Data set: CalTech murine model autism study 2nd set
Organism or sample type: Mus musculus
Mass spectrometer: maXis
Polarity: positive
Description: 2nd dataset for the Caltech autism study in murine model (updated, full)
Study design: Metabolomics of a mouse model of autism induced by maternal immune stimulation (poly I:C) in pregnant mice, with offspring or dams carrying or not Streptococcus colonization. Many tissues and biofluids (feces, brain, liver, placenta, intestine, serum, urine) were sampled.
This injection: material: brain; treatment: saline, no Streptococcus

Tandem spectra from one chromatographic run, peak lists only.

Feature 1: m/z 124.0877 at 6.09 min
102.9728 = 17, 115.9688 = 32, 124.0868 = 100

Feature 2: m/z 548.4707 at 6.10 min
88.0750 = 4, 95.0156 = 5, 119.0837 = 16, 219.1741 = 36, 220.1762 = 7, 247.9384 = 7, 270.2802 = 26, 271.2852 = 7, 274.0842 = 4, 274.9844 = 4, 292.2216 = 4, 292.3481 = 4, 309.1604 = 4, 332.1740 = 4, 340.2149 = 4, 343.0949 = 4, 377.2576 = 4, 381.1788 = 4, 399.7608 = 4, 405.2433 = 7, 418.3185 = 5, 421.0426 = 6, 451.4977 = 4, 472.7343 = 5, 488.7079 = 4, 491.9943 = 5, 504.3613 = 4, 526.5028 = 5, 527.2243 = 5, 528.0041 = 4, 536.8266 = 4, 537.5015 = 6, 539.5052 = 6, 545.3610 = 4, 545.8875 = 4, 548.4701 = 100

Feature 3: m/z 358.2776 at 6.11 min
81.0698 = 10, 85.0254 = 16, 95.0830 = 9, 111.0998 = 9, 121.9151 = 13, 129.0115 = 9, 175.0111 = 12, 184.0779 = 6, 190.0572 = 7, 200.0410 = 9, 200.8501 = 6, 204.9962 = 12, 220.9641 = 7, 243.1581 = 12, 246.9074 = 7, 254.1997 = 9, 254.2838 = 26, 254.8631 = 21, 262.3017 = 9, 266.2884 = 12, 269.0923 = 15, 269.2330 = 11, 270.2264 = 9, 285.1667 = 7, 296.2320 = 9, 306.7101 = 9, 311.0430 = 11, 312.2742 = 18, 315.1043 = 12, 315.2992 = 7, 316.9697 = 12, 319.2202 = 7, 332.3022 = 7, 339.9911 = 7, 356.2919 = 18, 358.2827 = 100

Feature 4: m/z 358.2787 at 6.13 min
76.0210 = 11, 128.0191 = 11, 140.0690 = 14, 151.1426 = 14, 158.9312 = 11, 161.1261 = 12, 184.0783 = 19, 206.0849 = 9, 230.1200 = 15, 230.9483 = 9, 234.9539 = 12, 243.1426 = 9, 249.9770 = 10, 254.2828 = 24, 255.2849 = 25, 259.1647 = 11, 265.1664 = 12, 269.2391 = 13, 270.2338 = 9, 271.2287 = 10, 301.9016 = 11, 302.9477 = 10, 305.2206 = 9, 312.2810 = 12, 314.2785 = 10, 317.0237 = 10, 320.1513 = 11, 320.8752 = 10, 322.9397 = 11, 324.0156 = 11, 333.1423 = 12, 339.0492 = 11, 342.2544 = 10, 342.8494 = 11, 348.6983 = 11, 358.2790 = 100

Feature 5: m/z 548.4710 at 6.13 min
119.0857 = 4, 129.0636 = 5, 135.0147 = 4, 163.1096 = 4, 184.0758 = 5, 203.1462 = 7, 219.1768 = 30, 220.1398 = 4, 250.9677 = 5, 259.1724 = 8, 270.2785 = 28, 271.0005 = 5, 301.1505 = 6, 308.9377 = 5, 313.0880 = 4, 331.2206 = 8, 367.1907 = 4, 399.7763 = 8, 408.7878 = 4, 409.2875 = 4, 418.0690 = 4, 422.6948 = 4, 436.1015 = 4, 438.1461 = 4, 453.3703 = 4, 468.5264 = 5, 478.3287 = 7, 501.4300 = 4, 522.3125 = 6, 533.8235 = 4, 537.0135 = 5, 537.5025 = 5, 539.5042 = 17, 541.6306 = 4, 545.3802 = 4, 548.4677 = 100

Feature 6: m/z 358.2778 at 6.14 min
81.0696 = 7, 83.0186 = 6, 94.0602 = 6, 95.0876 = 5, 109.1024 = 5, 118.0845 = 5, 137.0909 = 7, 140.9532 = 7, 155.0785 = 3, 163.0746 = 16, 179.9702 = 3, 184.0755 = 5, 187.9876 = 4, 220.8622 = 6, 227.9579 = 7, 228.9748 = 7, 237.2629 = 5, 249.0082 = 5, 254.2846 = 15, 255.2883 = 5, 262.2506 = 5, 285.1761 = 7, 294.0938 = 5, 297.9419 = 5, 299.9608 = 4, 303.8947 = 9, 304.6885 = 4, 304.7542 = 4, 305.2669 = 5, 312.2457 = 5, 314.9730 = 5, 334.3042 = 6, 342.2286 = 5, 344.1184 = 9, 356.3178 = 7, 358.2800 = 100

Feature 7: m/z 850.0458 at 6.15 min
131.0871 = 5, 136.0690 = 5, 146.1290 = 6, 155.0799 = 6, 184.0748 = 8, 197.1349 = 6, 234.9744 = 8, 242.1837 = 5, 264.0696 = 5, 331.1654 = 6, 425.2691 = 5, 465.1644 = 6, 478.3280 = 7, 511.0663 = 5, 563.9667 = 9, 591.1266 = 6, 627.2795 = 5, 636.4001 = 7, 651.5428 = 6, 659.6180 = 7, 675.9703 = 12, 712.2861 = 5, 735.1900 = 6, 745.8116 = 7, 746.3378 = 6, 775.2220 = 7, 801.0667 = 5, 803.8289 = 7, 807.9221 = 8, 808.0035 = 100, 808.9963 = 16, 812.5530 = 5, 846.1741 = 7, 846.5497 = 5, 846.5900 = 6, 850.0471 = 26

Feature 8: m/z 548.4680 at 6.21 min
91.9056 = 2, 163.1111 = 2, 184.0715 = 5, 186.0753 = 2, 203.1033 = 2, 203.1462 = 3, 204.1426 = 2, 219.1749 = 37, 220.1780 = 7, 258.1134 = 2, 259.1724 = 2, 270.2824 = 39, 271.2592 = 2, 271.2814 = 4, 288.2875 = 2, 377.6509 = 2, 419.2469 = 2, 481.9449 = 2, 495.0310 = 2, 495.9436 = 2, 498.0438 = 3, 536.8375 = 2, 536.9947 = 3, 537.9877 = 3, 546.4592 = 4, 548.4673 = 100

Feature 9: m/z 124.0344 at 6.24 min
100.0349 = 90, 106.0263 = 100, 116.9719 = 57

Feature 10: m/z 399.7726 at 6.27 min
85.1019 = 10, 86.0985 = 41, 140.0652 = 11, 145.0060 = 16, 154.9431 = 18, 163.0142 = 17, 184.0703 = 10, 205.0794 = 14, 219.9882 = 11, 222.0829 = 13, 252.2991 = 11, 257.0069 = 15, 307.2617 = 9, 313.2033 = 25, 321.2092 = 11, 325.9098 = 10, 330.3534 = 13, 331.2138 = 52, 337.1041 = 11, 339.1039 = 9, 339.2212 = 100, 340.2232 = 38, 343.1942 = 10, 347.9223 = 12, 350.7368 = 11, 354.3421 = 15, 357.2344 = 22, 358.0178 = 12, 358.2365 = 11, 361.2895 = 17, 382.3141 = 9, 383.1191 = 11, 397.2346 = 11, 397.2653 = 13, 398.0451 = 12, 398.2290 = 15

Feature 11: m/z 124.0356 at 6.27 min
100.0342 = 65, 101.9472 = 38, 102.9743 = 65, 102.9921 = 100, 109.0351 = 90

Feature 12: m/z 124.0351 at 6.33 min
80.0516 = 63, 116.9716 = 100

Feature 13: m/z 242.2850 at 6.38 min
85.1026 = 5, 129.9931 = 7, 136.0655 = 5, 165.0081 = 6, 168.0694 = 6, 189.0574 = 6, 198.9814 = 6, 203.9805 = 5, 218.0200 = 5, 242.2865 = 100

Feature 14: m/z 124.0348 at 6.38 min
80.0506 = 40, 84.9548 = 50, 100.9929 = 36, 124.0370 = 100

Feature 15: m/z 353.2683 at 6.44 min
90.0527 = 6, 93.0368 = 10, 109.0604 = 7, 137.0094 = 8, 139.1135 = 8, 150.9001 = 6, 161.0095 = 9, 178.9135 = 8, 184.0740 = 7, 193.1600 = 6, 218.9200 = 6, 219.2125 = 11, 224.9312 = 5, 253.0791 = 8, 282.9986 = 9, 285.2602 = 7, 290.2943 = 5, 295.2887 = 10, 312.1586 = 8, 313.2155 = 8, 313.2943 = 9, 317.2842 = 6, 319.6756 = 7, 329.1605 = 8, 331.1544 = 7, 331.2155 = 6, 331.3074 = 20, 333.2834 = 6, 334.3007 = 7, 335.2923 = 6, 335.3156 = 8, 351.2329 = 66, 353.2662 = 100

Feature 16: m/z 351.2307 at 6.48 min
91.0539 = 7, 95.0167 = 5, 98.0647 = 6, 107.0684 = 6, 120.0914 = 8, 131.0896 = 8, 158.9064 = 8, 162.0070 = 9, 167.0278 = 5, 185.0827 = 7, 201.1324 = 9, 206.9192 = 6, 229.0868 = 8, 264.0790 = 6, 270.2085 = 5, 274.1468 = 5, 279.0611 = 8, 280.1051 = 5, 289.2880 = 4, 290.0140 = 9, 290.1611 = 4, 290.7735 = 8, 308.9667 = 5, 311.1943 = 7, 312.2014 = 8, 314.2746 = 8, 315.2829 = 5, 318.2967 = 4, 321.2040 = 6, 331.0614 = 6, 331.2153 = 6, 334.3044 = 16, 335.2816 = 4, 336.9706 = 9, 349.2500 = 7, 351.2335 = 100

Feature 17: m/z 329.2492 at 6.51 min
79.0521 = 10, 81.0691 = 8, 93.0696 = 12, 107.0839 = 9, 111.0811 = 6, 117.0704 = 9, 128.0621 = 10, 141.0694 = 9, 143.0834 = 15, 145.1005 = 19, 147.0829 = 8, 147.1192 = 8, 149.1005 = 7, 151.0807 = 7, 159.0712 = 7, 159.1174 = 8, 161.1382 = 8, 163.1483 = 6, 169.0980 = 6, 173.1300 = 13, 175.1477 = 11, 189.1623 = 16, 193.1007 = 6, 201.1315 = 10, 201.1685 = 6, 203.1845 = 9, 215.1778 = 9, 229.1948 = 8, 233.1378 = 7, 245.1555 = 13, 247.1636 = 7, 259.1634 = 7, 283.2025 = 8, 293.2247 = 10, 311.2413 = 13, 329.2512 = 100

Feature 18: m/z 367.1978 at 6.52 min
105.0717 = 8, 115.9769 = 5, 123.0803 = 6, 179.0986 = 6, 181.0530 = 7, 193.1119 = 8, 204.1088 = 6, 205.0859 = 10, 215.1858 = 7, 219.0760 = 7, 224.1453 = 6, 243.1029 = 9, 245.1885 = 6, 246.0603 = 6, 249.0829 = 5, 249.1464 = 6, 263.2694 = 8, 275.1150 = 9, 277.2648 = 4, 286.9550 = 8, 305.9211 = 6, 311.2893 = 11, 315.1316 = 5, 316.1347 = 6, 316.9572 = 6, 320.8647 = 5, 328.8395 = 6, 328.8863 = 8, 329.9544 = 6, 339.2205 = 5, 343.1520 = 7, 350.8555 = 4, 351.2508 = 6, 365.1254 = 4, 365.2633 = 7, 367.1959 = 100

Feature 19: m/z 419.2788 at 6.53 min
97.1028 = 3, 116.9951 = 2, 143.0140 = 2, 174.9876 = 2, 176.9939 = 2, 187.0302 = 4, 193.1080 = 2, 217.0376 = 2, 227.0205 = 3, 235.0156 = 3, 239.2503 = 3, 240.1567 = 3, 278.8897 = 3, 311.8550 = 3, 321.2229 = 3, 331.2151 = 5, 332.2173 = 3, 334.1632 = 4, 339.1841 = 4, 339.2150 = 6, 345.0524 = 3, 357.2442 = 2, 361.6740 = 3, 362.8938 = 3, 367.1974 = 5, 374.0554 = 4, 374.7532 = 4, 376.0128 = 4, 385.0550 = 3, 393.6661 = 3, 402.7918 = 4, 403.1788 = 3, 408.7724 = 6, 409.7738 = 3, 416.9551 = 4, 419.2767 = 100

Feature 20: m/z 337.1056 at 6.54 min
97.1028 = 7, 151.0769 = 7, 174.0534 = 6, 177.8363 = 7, 189.0118 = 7, 232.8844 = 7, 273.0143 = 6, 273.9399 = 6, 304.0740 = 11, 305.1035 = 6, 308.8949 = 7, 312.1588 = 10, 319.2874 = 5, 335.1345 = 5, 335.2210 = 7, 337.1087 = 100

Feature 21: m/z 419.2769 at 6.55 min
84.0904 = 2, 123.0564 = 3, 137.0302 = 2, 140.0631 = 2, 167.0038 = 2, 184.0728 = 2, 200.9506 = 2, 201.0283 = 2, 239.2354 = 3, 253.0783 = 2, 259.1232 = 2, 269.1374 = 2, 275.1372 = 4, 331.2165 = 6, 337.1759 = 2, 339.1529 = 2, 339.2184 = 8, 341.1808 = 2, 348.9615 = 2, 349.2350 = 2, 357.2347 = 2, 358.2288 = 2, 358.7590 = 2, 367.2011 = 6, 377.1693 = 2, 377.2195 = 2, 387.7646 = 2, 399.7699 = 4, 399.9770 = 2, 400.2678 = 3, 401.0290 = 3, 401.2773 = 2, 409.2766 = 8, 409.7469 = 2, 414.2807 = 2, 419.2787 = 100

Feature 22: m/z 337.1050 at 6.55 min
81.0339 = 8, 82.0264 = 9, 121.9635 = 9, 123.1190 = 9, 135.1199 = 6, 197.1542 = 6, 223.9619 = 7, 228.8835 = 6, 244.2060 = 10, 257.1007 = 6, 281.1138 = 9, 284.8875 = 5, 301.2601 = 8, 306.0522 = 5, 306.8856 = 7, 311.8330 = 8, 332.9820 = 4, 335.2802 = 7, 337.1053 = 100

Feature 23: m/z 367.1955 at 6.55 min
110.0699 = 8, 128.0546 = 7, 138.0563 = 9, 141.1245 = 13, 155.9884 = 7, 168.0150 = 8, 169.0557 = 12, 171.0154 = 10, 184.0744 = 16, 185.0778 = 9, 209.0498 = 9, 213.9434 = 9, 215.1771 = 10, 250.0429 = 10, 259.0127 = 9, 259.0759 = 8, 263.2620 = 16, 277.1126 = 6, 305.2481 = 6, 305.9684 = 6, 311.1176 = 12, 311.2866 = 10, 317.2014 = 12, 325.3005 = 6, 327.2326 = 16, 329.1686 = 8, 335.2124 = 10, 336.9387 = 7, 339.2928 = 8, 340.9456 = 13, 345.2552 = 8, 363.2143 = 6, 365.1328 = 51, 365.2647 = 32, 365.3428 = 12, 367.1936 = 100

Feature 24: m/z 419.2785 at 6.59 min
137.0624 = 5, 161.1315 = 6, 163.0192 = 8, 181.0207 = 6, 219.0752 = 7, 221.0895 = 5, 232.0174 = 4, 233.1534 = 4, 241.0337 = 4, 267.9436 = 4, 297.1593 = 5, 300.9533 = 4, 326.2256 = 6, 330.9948 = 5, 331.2223 = 7, 335.2154 = 4, 339.2229 = 10, 343.1953 = 23, 344.2022 = 10, 348.9614 = 5, 357.2324 = 11, 361.2065 = 19, 367.1960 = 4, 369.1504 = 4, 388.1692 = 5, 396.9250 = 5, 399.3222 = 4, 399.7831 = 5, 399.9756 = 7, 400.2776 = 7, 404.9396 = 5, 407.1786 = 6, 408.7719 = 8, 409.2213 = 6, 417.2934 = 4, 419.2779 = 100

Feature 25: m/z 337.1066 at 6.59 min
101.0607 = 11, 107.0864 = 8, 111.1177 = 7, 125.1323 = 7, 140.9162 = 9, 160.9168 = 6, 161.0974 = 6, 163.9662 = 8, 168.8343 = 6, 187.0744 = 7, 189.0451 = 7, 193.0904 = 9, 193.1246 = 9, 251.0924 = 5, 253.8077 = 8, 254.9263 = 6, 299.2002 = 12, 302.0313 = 9, 313.8969 = 9, 314.8265 = 7, 327.0757 = 9, 335.2012 = 7, 335.2720 = 7, 337.1069 = 100

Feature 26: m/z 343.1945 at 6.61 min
91.0561 = 3, 111.0790 = 4, 130.0800 = 3, 131.0863 = 2, 132.9984 = 4, 151.1072 = 4, 155.0369 = 3, 162.0375 = 2, 163.1133 = 2, 163.1562 = 2, 177.0068 = 2, 193.0527 = 3, 205.9214 = 4, 211.0563 = 2, 217.0932 = 3, 217.1625 = 5, 221.1617 = 3, 223.0607 = 2, 229.0730 = 4, 231.0848 = 3, 241.0745 = 4, 244.2375 = 4, 245.2275 = 1, 259.1074 = 3, 261.1189 = 2, 265.2337 = 3, 268.1024 = 4, 283.2722 = 3, 305.2163 = 2, 305.2442 = 4, 311.1339 = 2, 324.2253 = 3, 341.1722 = 3, 341.2704 = 5, 343.1969 = 100

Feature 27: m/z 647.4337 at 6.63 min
343.1963 = 100, 344.2008 = 16, 361.2058 = 53, 362.2118 = 7, 647.4309 = 5

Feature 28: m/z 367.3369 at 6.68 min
83.0196 = 8, 85.0999 = 6, 87.0428 = 7, 91.0551 = 7, 104.0721 = 8, 109.0997 = 8, 117.0710 = 12, 121.0980 = 7, 131.0906 = 7, 136.9277 = 6, 137.1350 = 11, 147.1153 = 7, 148.9842 = 5, 149.1350 = 11, 159.1129 = 6, 161.1306 = 10, 163.1570 = 7, 173.1312 = 6, 175.1394 = 7, 184.0733 = 16, 215.1790 = 11, 223.0771 = 6, 228.9770 = 6, 255.2020 = 10, 257.2301 = 16, 307.2562 = 6, 328.2240 = 6, 329.1450 = 6, 329.9692 = 6, 343.1868 = 6, 347.9227 = 6, 351.0478 = 10, 357.7998 = 6, 364.2415 = 8, 365.1522 = 17, 367.3381 = 100

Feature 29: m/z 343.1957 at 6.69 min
109.0652 = 8, 132.0123 = 5, 150.1118 = 7, 156.0261 = 5, 161.0157 = 6, 163.0786 = 5, 164.1396 = 6, 165.0077 = 5, 166.0666 = 3, 176.0366 = 5, 191.0041 = 5, 192.9952 = 6, 201.1653 = 5, 209.0368 = 6, 211.0820 = 5, 242.1141 = 5, 243.0691 = 5, 245.8580 = 5, 261.9666 = 5, 281.1256 = 8, 283.2710 = 8, 301.1342 = 6, 325.0851 = 6, 336.8432 = 5, 341.2420 = 11, 341.2704 = 6, 343.1928 = 100

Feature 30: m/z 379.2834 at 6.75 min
175.0339 = 5, 184.0772 = 7, 191.0095 = 11, 206.0196 = 10, 216.0036 = 8, 227.0982 = 5, 232.8308 = 6, 238.9527 = 6, 245.0534 = 9, 255.0899 = 7, 266.8666 = 5, 286.8023 = 8, 287.1843 = 6, 292.0609 = 8, 321.3660 = 5, 322.3011 = 4, 337.1998 = 7, 339.1626 = 5, 340.2360 = 6, 344.2151 = 6, 361.2047 = 14, 361.2786 = 5, 364.2652 = 14, 376.7737 = 4, 377.2634 = 11, 379.2816 = 100

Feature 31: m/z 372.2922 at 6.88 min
95.0858 = 10, 97.1025 = 8, 119.0726 = 5, 138.1365 = 9, 145.0335 = 12, 147.1174 = 6, 156.1443 = 12, 171.0106 = 7, 172.9424 = 7, 178.0713 = 9, 187.0977 = 6, 205.0954 = 10, 208.0178 = 8, 214.8795 = 9, 225.2000 = 9, 243.9870 = 8, 248.9568 = 9, 261.1966 = 6, 268.2994 = 17, 280.2945 = 6, 284.0953 = 12, 290.2991 = 11, 292.8864 = 6, 298.2773 = 7, 305.1930 = 6, 308.9865 = 7, 311.2766 = 9, 312.2980 = 7, 325.9255 = 8, 327.2914 = 8, 352.1389 = 7, 355.2651 = 7, 368.3012 = 6, 369.0931 = 6, 370.2962 = 8, 372.2910 = 100

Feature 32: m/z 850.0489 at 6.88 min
135.0007 = 5, 162.9664 = 4, 183.9563 = 4, 204.0893 = 5, 231.1017 = 5, 255.9843 = 4, 262.2498 = 6, 320.9091 = 5, 392.1492 = 4, 441.9944 = 5, 579.7048 = 4, 587.5390 = 5, 655.9637 = 5, 667.1955 = 7, 675.9955 = 13, 694.3181 = 5, 695.9985 = 4, 744.1848 = 5, 795.4952 = 6, 796.5142 = 6, 807.4384 = 5, 807.9151 = 8, 808.0009 = 100, 808.9412 = 5, 809.0090 = 10, 816.6321 = 5, 846.4998 = 4, 850.0513 = 45

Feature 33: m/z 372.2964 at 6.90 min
84.0931 = 7, 109.0907 = 4, 115.0751 = 7, 145.0336 = 5, 159.1008 = 6, 186.1485 = 7, 207.9265 = 7, 214.8303 = 6, 250.8923 = 5, 268.3040 = 46, 269.3065 = 5, 270.3028 = 4, 276.9915 = 5, 280.2622 = 6, 280.2953 = 4, 283.2569 = 7, 295.9705 = 6, 301.0599 = 6, 301.1976 = 7, 311.2917 = 5, 312.3181 = 6, 313.2121 = 4, 318.9568 = 7, 326.2890 = 18, 330.9823 = 8, 332.2136 = 4, 356.2681 = 5, 368.9564 = 5, 370.3782 = 3, 372.2929 = 100

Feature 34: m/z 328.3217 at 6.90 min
95.0868 = 11, 111.1138 = 8, 121.1096 = 16, 135.1228 = 13, 151.1120 = 7, 159.9676 = 9, 190.9201 = 8, 201.0539 = 7, 225.0577 = 5, 227.2552 = 8, 228.8944 = 12, 229.8914 = 10, 235.8978 = 10, 249.9413 = 11, 251.7429 = 6, 257.8602 = 9, 262.2621 = 8, 263.9005 = 9, 264.9259 = 8, 281.0303 = 9, 286.3148 = 7, 286.9074 = 7, 293.0710 = 6, 304.9185 = 8, 311.2610 = 6, 326.1837 = 9, 326.2444 = 9, 328.3245 = 100

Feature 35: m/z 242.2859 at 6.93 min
83.0846 = 3, 85.0999 = 4, 109.1001 = 6, 125.0956 = 4, 142.0491 = 5, 143.0818 = 5, 168.9914 = 4, 187.1512 = 4, 209.1196 = 6, 228.1963 = 7, 239.0368 = 5, 240.2638 = 4, 242.2878 = 100

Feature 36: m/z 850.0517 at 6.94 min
87.1146 = 11, 135.1088 = 8, 184.0745 = 6, 248.9223 = 6, 248.9895 = 7, 284.0060 = 7, 291.0956 = 8, 319.9295 = 7, 357.9280 = 6, 424.0266 = 7, 440.3381 = 7, 451.9479 = 9, 467.3095 = 7, 471.9708 = 7, 478.3382 = 10, 480.0142 = 6, 541.4325 = 8, 603.6105 = 7, 623.7019 = 7, 638.4344 = 7, 643.3929 = 6, 675.9069 = 7, 675.9750 = 13, 701.5746 = 9, 715.3565 = 6, 746.9794 = 7, 760.5894 = 8, 784.4208 = 7, 808.0015 = 100, 808.7175 = 7, 809.0018 = 23, 825.3306 = 7, 825.5655 = 8, 846.5912 = 11, 847.0891 = 6, 850.0421 = 35

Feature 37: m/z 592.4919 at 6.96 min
88.0759 = 3, 126.1397 = 4, 129.0402 = 4, 154.9374 = 3, 161.9636 = 4, 163.0945 = 3, 264.0350 = 3, 264.2750 = 3, 274.0932 = 3, 292.0115 = 5, 298.3151 = 46, 299.3130 = 7, 312.0415 = 4, 314.2870 = 4, 321.2047 = 5, 323.0116 = 4, 328.7607 = 3, 331.2223 = 4, 339.1461 = 3, 339.2253 = 4, 359.9994 = 5, 376.7863 = 3, 446.2705 = 3, 447.7600 = 5, 478.3185 = 3, 526.4133 = 3, 532.1225 = 5, 533.6711 = 3, 539.2643 = 3, 545.1373 = 4, 549.7059 = 3, 563.7776 = 4, 583.0595 = 3, 589.2645 = 3, 589.4898 = 3, 592.4938 = 100

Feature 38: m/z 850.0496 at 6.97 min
85.8701 = 6, 125.0028 = 4, 153.9893 = 5, 173.9903 = 5, 184.0684 = 5, 219.9844 = 5, 223.8437 = 7, 246.9196 = 5, 248.9126 = 5, 290.9280 = 4, 306.9819 = 5, 313.1533 = 7, 331.6670 = 5, 360.9242 = 4, 366.2778 = 5, 448.9335 = 4, 456.9062 = 5, 478.3353 = 5, 543.9614 = 7, 618.5865 = 4, 655.9794 = 7, 675.9782 = 5, 721.8292 = 5, 725.4073 = 4, 734.5922 = 4, 758.5406 = 4, 782.5583 = 7, 804.1794 = 4, 807.9957 = 100, 809.0096 = 30, 809.7387 = 4, 814.4816 = 10, 832.5342 = 5, 846.4294 = 5, 846.5963 = 7, 850.0563 = 29

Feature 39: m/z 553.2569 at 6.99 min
95.0867 = 4, 119.0853 = 7, 134.0654 = 4, 137.9654 = 4, 149.0174 = 5, 163.0126 = 4, 205.0115 = 4, 228.9106 = 4, 256.0066 = 4, 285.1101 = 4, 324.2949 = 4, 340.2909 = 4, 386.7597 = 5, 387.6720 = 6, 395.9834 = 4, 410.7733 = 4, 419.2210 = 5, 419.3582 = 4, 420.2102 = 5, 433.9448 = 4, 439.8573 = 4, 462.4620 = 4, 465.0393 = 5, 478.2433 = 4, 483.6882 = 6, 496.1249 = 4, 497.4244 = 4, 527.9872 = 8, 528.4939 = 5, 533.2762 = 4, 536.9977 = 9, 537.9975 = 8, 538.3470 = 4, 540.0069 = 5, 550.4605 = 4, 553.2574 = 100

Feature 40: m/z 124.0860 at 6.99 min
123.0556 = 100, 123.0947 = 9, 124.0376 = 15, 124.0880 = 17
